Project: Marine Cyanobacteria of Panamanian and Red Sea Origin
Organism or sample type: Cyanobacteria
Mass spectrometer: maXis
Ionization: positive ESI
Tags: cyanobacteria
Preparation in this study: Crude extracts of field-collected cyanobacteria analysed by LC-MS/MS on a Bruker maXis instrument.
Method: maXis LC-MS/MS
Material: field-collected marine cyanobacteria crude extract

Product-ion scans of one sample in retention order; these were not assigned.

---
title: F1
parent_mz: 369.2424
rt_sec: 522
peak_list:
  369.239: 100
  367.224: 28
  148.117: 4
  176.104: 4
  257.156: 3
  161.098: 3
  266.201: 3
  252.109: 3
  112.100: 3
  211.067: 3
  341.694: 2
  255.127: 2
  265.189: 2
  196.116: 2
  195.120: 2
  119.082: 2
  324.323: 2
  174.125: 2

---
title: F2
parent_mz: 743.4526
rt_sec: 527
peak_list:
  385.235: 100
  386.238: 29
  258.156: 23
  299.161: 22
  259.133: 17
  367.216: 15
  217.115: 13
  229.119: 10
  275.163: 9
  287.160: 8
  384.305: 7
  542.753: 7
  220.107: 7
  743.450: 7
  217.087: 7
  493.725: 7
  287.795: 7
  338.218: 7
  368.224: 6
  221.111: 6
  447.251: 6
  273.146: 6
  379.251: 5
  191.104: 5
  178.096: 5
  179.061: 5
  280.145: 5

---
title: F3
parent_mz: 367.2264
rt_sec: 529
peak_list:
  367.224: 100
  257.066: 8
  194.114: 7
  365.152: 6
  324.320: 6
  111.040: 6
  189.006: 5
  119.081: 5
  121.098: 4
  91.054: 4
  212.129: 4
  365.266: 4
  176.107: 4
  226.049: 4
  287.141: 4
  291.230: 4
  344.177: 4
  225.060: 3
  324.255: 3

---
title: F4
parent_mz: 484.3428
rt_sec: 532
peak_list:
  484.341: 100
  388.249: 10
  386.248: 8
  218.109: 7
  385.230: 6
  435.679: 6
  130.045: 6
  192.089: 6
  186.154: 6
  174.073: 5
  299.135: 5
  341.189: 5
  145.102: 5
  337.214: 5

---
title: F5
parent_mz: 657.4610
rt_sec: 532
peak_list:
  657.452: 100
  388.243: 19
  357.152: 11
  361.229: 10
  319.222: 8
  655.288: 8
  274.098: 8
  359.146: 8
  362.262: 8
  192.125: 7
  325.161: 7
  238.109: 7
  242.933: 7
  419.244: 7
  495.388: 7
  563.713: 7
  224.016: 7
  150.106: 7
  254.128: 6
  293.167: 6
  341.189: 6
  174.085: 6
  379.246: 6
  367.215: 5
  385.232: 5
  416.283: 5
  297.129: 5
  655.383: 5
  343.160: 5
  359.190: 5
  296.156: 4
  358.152: 4

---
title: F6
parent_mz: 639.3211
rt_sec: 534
peak_list:
  341.178: 100
  639.316: 90
  567.293: 23
  342.186: 17
  465.229: 15
  595.333: 13
  566.285: 13
  565.283: 12
  336.248: 11
  359.185: 10
  594.307: 9
  637.436: 9
  302.213: 7
  522.295: 7
  494.271: 7
  593.308: 7
  540.233: 7
  491.195: 7
  539.234: 7
  581.283: 6
  466.232: 6
  363.263: 6
  596.337: 6
  421.243: 6
  552.262: 6
  597.326: 5
  209.130: 5
  251.180: 5
  513.228: 5
  637.283: 5
  335.749: 5
  423.259: 5
  338.130: 5
  386.232: 5
  598.637: 5
  516.214: 5

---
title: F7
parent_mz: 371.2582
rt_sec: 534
peak_list:
  371.255: 100
  369.240: 12
  169.120: 6
  369.439: 5
  369.280: 4
  239.168: 4
  366.114: 4
  107.087: 3
  295.160: 3
  199.174: 3
  137.066: 3
  172.110: 3
  183.103: 3
  287.129: 3
  278.180: 2
  268.267: 2
  368.418: 2
  219.101: 2
  305.140: 2
  277.180: 2

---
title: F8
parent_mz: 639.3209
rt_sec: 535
peak_list:
  639.317: 100
  341.178: 92
  566.287: 21
  567.294: 17
  595.326: 15
  596.325: 14
  579.289: 12
  359.188: 9
  465.230: 8
  593.305: 8
  360.188: 7
  565.279: 6
  568.279: 6
  466.230: 6
  540.246: 6
  467.230: 5
  342.178: 5
  495.237: 5
  453.189: 4
  522.298: 4
  637.445: 4
  199.123: 4
  580.302: 4
  347.185: 4
  490.204: 4
  493.263: 4
  319.219: 4
  548.229: 4
  551.264: 4
  607.295: 4
  521.211: 4
  494.255: 4
  567.216: 4
  532.199: 3
  612.269: 3
  186.081: 3

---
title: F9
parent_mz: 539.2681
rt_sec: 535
peak_list:
  539.264: 100
  495.276: 15
  437.196: 14
  451.211: 10
  465.225: 9
  421.236: 8
  510.221: 8
  341.175: 7
  379.213: 6
  466.232: 6
  478.292: 6
  303.187: 5
  537.275: 5
  477.261: 5
  438.193: 5
  452.220: 5
  517.763: 5
  464.878: 5
  523.353: 5
  393.203: 4
  524.234: 4
  435.234: 4
  507.810: 4
  463.203: 4
  467.239: 4
  521.260: 4
  214.176: 4
  285.194: 4
  439.197: 4
  537.359: 3
  407.222: 3
  537.477: 3
  503.253: 3
  495.204: 3
  495.377: 3
  264.272: 3

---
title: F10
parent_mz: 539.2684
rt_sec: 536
peak_list:
  539.265: 100
  495.273: 14
  451.214: 12
  303.184: 10
  477.268: 7
  465.226: 6
  437.200: 6
  422.238: 5
  452.210: 5
  421.238: 5
  304.194: 5
  503.237: 5
  318.188: 4
  110.989: 4
  510.234: 4
  343.269: 4
  466.241: 4
  409.246: 4
  95.089: 4
  494.269: 4
  342.187: 4
  285.178: 3
  341.179: 3
  421.148: 3
  321.208: 3
  423.172: 3
  495.366: 3
  496.352: 3
  286.179: 3
  189.092: 3
  166.071: 3
  537.375: 3
  497.284: 3
  271.128: 3
  393.210: 3
  537.557: 3

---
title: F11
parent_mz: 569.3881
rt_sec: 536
peak_list:
  341.179: 100
  342.180: 49
  359.187: 15
  343.183: 11
  186.124: 7
  155.034: 7
  203.038: 7
  345.174: 7
  125.075: 7
  129.073: 7
  428.284: 7
  313.270: 7
  567.252: 6
  249.098: 6
  345.238: 6
  343.219: 6
  145.100: 5
  507.360: 5
  253.102: 5

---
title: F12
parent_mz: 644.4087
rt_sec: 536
peak_list:
  341.178: 100
  641.325: 41
  641.252: 27
  642.315: 19
  283.120: 17
  595.313: 15
  597.334: 13
  347.257: 12
  549.491: 11
  640.316: 10
  642.273: 9
  331.120: 9
  319.226: 9
  342.177: 9
  538.250: 8
  487.747: 8
  215.184: 8
  173.143: 8
  229.160: 8
  410.242: 8
  538.771: 8
  242.101: 8
  586.143: 8
  131.084: 8
  372.273: 7
  347.197: 7
  143.080: 7
  642.387: 6
  239.116: 6
  382.219: 6
  536.184: 6
  625.174: 6
  359.190: 6
  534.300: 6
  568.302: 6
  569.291: 6
